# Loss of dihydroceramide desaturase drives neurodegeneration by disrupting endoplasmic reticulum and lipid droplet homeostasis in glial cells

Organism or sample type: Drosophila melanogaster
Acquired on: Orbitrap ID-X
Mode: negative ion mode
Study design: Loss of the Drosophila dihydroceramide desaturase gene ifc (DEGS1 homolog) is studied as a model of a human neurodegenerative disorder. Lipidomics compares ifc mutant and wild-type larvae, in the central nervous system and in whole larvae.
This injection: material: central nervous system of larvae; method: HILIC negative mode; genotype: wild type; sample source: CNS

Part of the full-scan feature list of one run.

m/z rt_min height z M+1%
124.040 10.60 3.7e3 - -
86.974 10.60 3.0e3 - -
141.030 10.60 3.0e3 - -
129.056 10.60 2.7e3 - -
143.035 10.60 2.7e3 - -
214.933 10.60 2.3e3 - -
132.030 10.60 2.0e3 - -
164.046 10.60 2.0e3 - -
255.229 10.63 9.1e3 - -
111.056 10.63 3.2e3 - -
154.942 10.63 3.0e3 - -
157.949 10.63 2.2e3 - -
212.913 10.63 2.2e3 - -
134.036 10.63 2.2e3 - -
158.082 10.63 2.1e3 - -
104.035 10.63 2.1e3 - -
133.052 10.63 1.9e3 - -
75.009 10.67 4.6e3 - -
125.035 10.67 3.8e3 - -
145.098 10.67 3.4e3 - -
127.051 10.67 3.2e3 - -
171.103 10.67 2.9e3 - -
155.046 10.67 2.7e3 - -
115.040 10.67 2.6e3 - -
108.045 10.67 1.9e3 - -
88.004 10.70 4.5e3 - -
94.991 10.70 3.4e3 - -
132.057 10.70 2.4e3 - -
110.036 10.70 2.4e3 - -
153.030 10.70 2.2e3 - -
125.024 10.70 2.1e3 - -
148.061 10.70 1.9e3 - -
178.942 10.70 1.8e3 - -
372.903 10.73 1.5e4 - -
548.868 10.73 8.3e3 - -
126.903 10.73 8.0e3 - -
159.031 10.73 6.0e3 - -
94.013 10.73 4.5e3 - -
172.063 10.73 4.2e3 - -
133.041 10.73 4.2e3 - -
